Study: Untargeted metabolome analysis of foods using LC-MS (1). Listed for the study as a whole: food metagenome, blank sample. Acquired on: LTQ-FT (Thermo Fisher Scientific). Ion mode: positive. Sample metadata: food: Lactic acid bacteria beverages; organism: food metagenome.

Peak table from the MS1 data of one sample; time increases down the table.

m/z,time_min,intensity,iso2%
436.145,13.47,1.7e5,-
204.123,13.47,1.6e5,-
690.533,13.47,1.5e5,-
613.809,13.47,1.5e5,-
560.317,13.47,1.3e5,-
1297.431,13.47,1.2e5,-
204.122,13.47,1.1e5,-
265.092,13.47,1.0e5,-
424.950,13.47,8.4e4,-
920.706,13.47,7.6e4,-
843.093,13.49,2.2e5,-
962.239,13.49,2.2e5,-
622.816,13.49,1.8e5,-
959.669,13.49,1.7e5,-
398.203,13.49,1.5e5,-
1124.107,13.49,1.4e5,-
1122.352,13.49,1.3e5,-
789.172,13.49,1.2e5,-
519.266,13.49,1.0e5,-
519.210,13.49,1.0e5,-
552.426,13.49,9.2e4,-
541.790,13.49,8.7e4,-
429.198,13.49,8.6e4,-
615.792,13.49,8.5e4,-
480.488,13.49,8.4e4,-
980.442,13.49,8.2e4,-
488.176,13.51,1.1e6,-
456.153,13.51,2.5e5,-
613.788,13.51,1.7e5,-
748.639,13.51,1.3e5,-
789.148,13.51,1.3e5,-
552.412,13.51,1.1e5,-
424.935,13.51,9.0e4,-
394.582,13.51,7.9e4,-
324.129,13.51,7.5e4,-
524.197,13.54,2.7e5,-
424.941,13.54,8.8e4,-
394.589,13.54,8.7e4,-
659.792,13.54,8.2e4,-
607.080,13.54,7.5e4,-
563.779,13.56,7.8e4,-
357.139,13.56,7.3e4,-
343.123,13.72,7.5e4,-
343.123,13.97,7.6e4,-
474.217,14.12,4.6e5,2
312.165,14.12,9.9e4,-
438.196,14.15,1.1e5,-
381.079,14.27,1.5e5,8
343.123,14.27,8.7e4,-
360.149,14.30,2.9e5,-
738.149,14.30,7.4e4,-
702.265,14.46,1.2e5,-
685.238,14.46,9.0e4,-
474.217,14.88,3.0e5,3
204.087,15.60,7.6e4,-
360.149,16.86,1.6e5,-
360.149,17.05,1.6e5,-
360.149,18.07,1.6e5,-
576.097,18.62,1.6e5,-
414.045,18.62,1.3e5,-
738.149,18.62,1.1e5,-
588.061,18.68,1.2e5,-
437.972,18.71,1.1e5,-
436.145,18.71,1.0e5,-
361.062,18.74,8.5e4,-
443.140,18.77,1.7e5,-
973.323,18.77,1.4e5,-
324.129,18.80,2.1e5,-
630.223,18.80,8.4e4,-
488.175,18.86,1.5e6,2
524.196,18.94,4.7e5,2
438.196,18.94,2.0e5,-
474.217,19.05,3.9e5,2
474.217,19.94,3.5e5,3
254.161,21.77,2.5e5,-
254.161,22.06,1.3e5,-
1135.375,24.14,8.0e4,19
308.171,25.75,7.7e4,-
519.265,26.22,7.4e4,-
620.327,28.47,8.7e4,-
579.814,28.57,1.5e5,-
579.563,28.57,1.2e5,-
539.301,28.67,7.5e4,-
449.224,28.92,1.2e5,-
545.292,29.45,1.5e5,2
563.778,29.54,2.7e5,-
577.318,29.63,2.1e5,4
775.382,29.82,1.0e5,7
482.752,29.91,2.2e5,-
964.497,29.91,1.5e5,14
344.697,30.06,7.8e4,-
517.609,30.28,7.9e4,-
926.911,30.34,1.5e5,-
802.443,30.40,8.3e5,7
401.726,30.40,7.3e5,-
689.067,30.61,1.2e5,-
551.456,30.61,8.3e4,-
688.817,30.61,8.0e4,-
558.797,30.84,9.8e4,-
558.547,30.88,8.5e4,-
926.910,31.40,5.8e5,-
781.364,31.40,1.1e5,-
618.277,31.40,9.4e4,-
692.976,31.57,7.8e4,-
656.324,31.70,3.5e5,5
540.758,31.76,1.6e5,-
926.911,31.79,1.3e5,-
665.335,31.82,7.5e4,-
443.892,31.85,9.2e5,-
502.737,31.85,1.7e5,-
781.363,31.97,2.4e5,-
459.732,32.27,8.1e4,-
552.805,32.36,1.8e5,-
540.757,32.59,6.2e5,-
360.841,32.59,1.0e5,-
647.324,32.62,1.0e5,-
378.705,32.65,1.0e5,-
508.240,32.75,1.3e5,-
770.392,32.81,1.1e5,8
530.283,32.81,9.7e4,-
552.805,32.84,4.5e5,-
781.364,32.84,8.0e4,-
459.731,33.00,3.5e5,-
623.267,33.11,8.9e4,6
643.317,33.20,9.5e4,-
508.240,33.23,5.3e5,3
471.779,33.29,2.9e5,-
205.097,33.29,1.0e5,-
942.549,33.32,4.0e5,11
378.705,33.37,6.1e5,-
756.404,33.37,7.5e4,12
643.317,33.60,2.9e5,-
660.351,33.62,8.7e4,-
1002.511,33.75,7.7e4,14
390.752,33.98,1.1e6,-
780.496,34.01,6.9e5,6
579.324,34.01,1.1e5,-
556.763,34.19,6.0e5,-
757.571,34.31,8.4e4,-
984.500,34.31,7.6e4,12
492.753,34.35,1.2e5,-
451.174,34.35,8.4e4,-
528.759,34.38,1.7e5,-
725.160,34.44,1.5e5,-
724.960,34.44,1.3e5,-
725.361,34.44,1.2e5,-
541.814,34.49,1.3e5,-
498.298,34.53,4.8e5,-
692.749,34.56,2.5e5,-
692.950,34.56,1.8e5,-
692.549,34.59,2.1e5,-
692.349,34.59,1.2e5,-
693.150,34.59,8.1e4,-
660.339,34.65,3.0e5,-
659.939,34.65,1.6e5,-
660.741,34.65,9.9e4,-
660.139,34.68,2.8e5,-
660.540,34.68,2.0e5,-
458.261,34.68,1.0e5,-
569.292,34.71,8.6e4,-
627.929,34.77,2.4e5,-
627.728,34.77,2.3e5,-
628.130,34.77,1.3e5,-
627.528,34.77,1.2e5,-
747.889,34.77,9.4e4,-
905.494,34.83,1.4e5,13
595.318,34.86,1.3e5,-
595.518,34.86,1.3e5,-
753.307,34.86,9.9e4,7
595.117,34.86,8.4e4,-
579.804,34.89,8.4e4,-
756.876,35.04,8.4e4,-
504.920,35.08,2.6e5,-
700.830,35.17,2.3e5,-
484.236,35.27,2.2e5,-
736.818,35.33,8.4e4,-
515.775,35.42,8.9e4,-
376.201,35.55,1.1e5,-
806.915,35.55,7.4e4,-
563.798,35.58,7.6e4,-
919.407,35.64,8.9e4,-
542.799,35.67,7.4e4,-
698.408,35.73,2.4e5,5
522.579,35.77,8.7e4,-
725.888,35.95,1.1e5,-
605.843,36.04,7.9e4,-
578.777,36.16,8.0e5,-
1156.548,36.16,3.9e5,17
468.561,36.19,9.6e4,-
940.474,36.22,1.0e5,11
625.307,36.38,1.8e5,-
625.056,36.38,1.2e5,-
504.243,36.38,8.0e4,-
541.820,36.41,8.3e4,-
457.558,36.47,1.3e5,-
625.558,36.47,1.3e5,-
574.264,36.50,7.7e4,-
855.458,36.55,4.3e5,8
414.544,36.60,3.1e5,-
621.312,36.60,1.8e5,-
584.544,36.63,1.9e5,-
584.794,36.66,2.8e5,-
742.400,36.66,9.1e4,-
756.319,36.69,8.5e4,-
997.420,36.72,7.9e4,-
997.517,36.74,1.2e7,11
499.263,36.74,4.1e6,-
526.224,36.74,9.2e4,-
544.281,36.80,3.5e5,-
544.030,36.80,2.7e5,-
544.783,36.80,8.1e4,-
525.720,36.83,1.6e5,-
658.342,36.86,1.4e5,5
466.229,36.86,1.0e5,-
679.807,36.97,3.9e5,-
856.438,37.24,1.8e6,8
826.432,37.24,1.3e5,8
813.436,37.24,1.1e5,8
651.838,37.24,8.6e4,-
636.289,37.46,2.2e6,-
1271.578,37.46,3.7e5,19
1126.565,37.55,3.5e5,15
563.784,37.57,6.4e5,-
528.254,37.57,1.1e5,-
1055.503,37.57,8.0e4,12
967.510,37.66,6.2e5,11
484.259,37.69,1.5e5,-
998.504,37.78,6.8e5,13
499.756,37.80,1.7e5,-
571.291,37.83,7.9e4,-
1325.701,37.90,2.2e5,20
671.865,37.90,2.0e5,-
663.349,37.93,4.2e6,-
595.958,37.96,9.2e4,-
690.665,38.02,1.3e5,-
664.344,38.11,4.9e5,-
857.864,38.11,7.5e4,-
664.846,38.14,1.6e5,-
377.145,38.21,1.2e5,-
820.440,38.30,3.0e5,7
636.647,38.30,1.6e5,-
585.324,38.33,3.2e5,3
548.780,38.33,7.8e4,-
655.827,38.36,7.7e4,-
978.563,38.48,2.1e5,12
489.785,38.48,1.2e5,-
582.628,38.58,4.8e5,-
941.459,38.61,1.0e5,11
573.288,38.70,3.5e5,-
859.430,38.70,2.6e5,-
648.344,38.73,8.9e5,-
446.734,38.79,1.0e5,-
661.665,38.85,1.3e5,-
1026.470,38.89,7.4e4,-
944.950,38.92,1.9e5,-
695.810,38.95,3.4e5,-
661.331,38.99,1.3e5,-
691.822,39.02,7.8e4,-
661.999,39.05,8.0e4,-
684.393,39.08,1.5e5,5
778.402,39.11,2.3e5,-
519.271,39.11,2.1e5,-
945.440,39.17,8.9e5,-
630.631,39.17,1.0e5,-
690.665,39.24,1.1e5,-
489.247,39.43,4.6e5,-
636.647,39.46,1.1e5,-
659.339,39.78,8.7e5,4
599.322,39.90,3.3e5,-
1197.641,39.90,9.3e4,24
753.313,39.90,8.7e4,-
753.339,39.93,3.0e6,-
761.856,39.93,1.7e5,-
525.267,39.93,9.3e4,-
605.350,40.03,9.0e5,3
796.856,40.43,8.5e5,-
805.372,40.43,9.8e4,-
1042.958,40.46,1.8e5,-
748.385,40.50,1.9e6,5
752.368,40.63,2.4e5,-
765.848,40.63,1.8e5,-
611.388,40.69,1.8e5,4
453.246,40.71,1.8e5,-
600.788,40.74,9.7e5,-
708.827,40.87,7.5e4,-
961.930,40.90,2.0e5,-
707.854,40.90,1.7e5,-
772.375,41.00,1.4e5,-
783.409,41.07,4.0e5,-
789.346,41.07,1.5e5,6
786.399,41.10,1.3e5,-
832.751,41.13,9.9e4,-
564.259,41.16,1.2e5,4
845.385,41.16,8.1e4,-
449.250,41.23,1.6e5,-
591.670,41.29,9.6e4,-
519.764,41.32,4.7e5,-
587.606,41.32,1.7e5,-
907.865,41.32,1.3e5,-
1038.524,41.32,1.2e5,14
595.592,41.32,9.2e4,-
880.902,41.35,1.5e7,-
889.416,41.35,1.7e6,-
1174.208,41.35,3.0e5,-
605.579,41.35,2.4e5,-
933.445,41.35,1.4e5,-
600.255,41.35,1.2e5,-
1179.884,41.35,1.1e5,-
891.896,41.35,8.3e4,-
899.880,41.35,7.7e4,-
884.958,41.39,1.5e5,-
729.380,41.42,1.8e5,-
626.828,41.45,9.1e4,-
691.350,41.48,1.3e5,-
1079.613,41.54,3.0e5,14
537.653,41.54,9.8e4,-
772.864,41.57,9.7e5,-
781.380,41.57,1.3e5,-
540.309,41.60,4.4e5,-
875.950,41.73,2.6e5,-
584.303,41.73,8.9e4,-
483.968,41.75,1.3e5,-
724.948,41.78,9.8e4,-
438.735,41.81,1.6e6,-
876.465,41.81,4.3e5,9
483.634,41.81,1.7e5,-
439.292,41.81,1.5e5,-
546.774,41.81,1.0e5,-
610.320,41.99,1.1e6,-
545.801,42.05,2.2e5,-
783.903,42.05,8.1e4,-
755.429,42.11,7.4e5,5
378.219,42.11,1.1e5,-
773.358,42.11,7.4e4,-
763.860,42.20,2.0e5,-
627.338,42.30,3.7e5,-
715.842,42.43,1.8e6,-
724.358,42.43,1.9e5,-
661.849,42.55,3.3e5,-
730.891,42.58,1.4e6,-
557.807,42.58,9.8e4,-
697.048,42.61,8.5e4,-
670.852,42.67,5.1e6,-
839.950,42.89,1.2e6,-
560.304,42.89,2.1e5,-
649.866,43.07,1.1e6,-
883.467,43.16,8.9e6,-
589.314,43.16,1.4e6,-
627.315,43.22,1.3e5,-
671.346,43.38,3.0e5,-
816.948,43.38,1.2e5,-
787.437,43.53,1.8e5,-
1170.051,43.53,7.8e4,-
568.838,43.57,2.3e6,-
1136.676,43.57,9.2e4,22
489.784,43.75,8.7e5,-
978.563,43.75,6.3e5,11
840.445,43.75,1.8e5,-
579.296,43.90,1.4e5,-
1157.587,43.90,8.5e4,16
555.292,43.93,1.4e6,-
883.959,43.99,1.2e6,-
589.642,43.99,2.7e5,-
1089.022,44.09,8.4e4,-
624.336,44.20,1.0e5,-
676.342,44.30,1.7e5,-
874.956,44.30,9.5e4,-
849.433,44.39,1.0e5,-
526.817,44.44,9.1e4,-
806.406,44.47,3.1e6,8
404.210,44.47,1.2e5,-
848.931,44.54,1.1e5,-
1007.996,44.57,2.7e5,-
568.297,44.60,1.0e6,3
648.371,44.77,3.4e5,-
582.298,44.80,1.0e5,-
981.787,45.09,1.0e5,-
610.330,45.09,9.3e4,-
1025.564,45.20,1.7e6,12
513.286,45.20,1.6e6,-
1100.580,45.23,2.1e5,21
550.793,45.23,1.6e5,-
864.953,45.26,1.2e5,-
1065.511,45.39,1.3e5,-
618.362,45.42,9.5e4,-
1041.510,45.44,8.7e4,-
576.365,45.47,2.0e5,-
576.349,45.49,2.2e7,-
405.237,45.49,7.7e4,-
1151.697,45.52,1.4e6,17
927.769,45.58,1.1e5,-
910.156,45.65,7.8e4,-
636.340,45.68,2.6e5,-
987.508,45.68,1.1e5,-
1271.676,45.68,7.7e4,28
987.759,45.72,1.4e5,-
988.259,45.78,7.8e4,-
820.941,45.81,6.1e5,-
821.191,45.81,5.7e5,-
849.452,45.81,1.9e5,-
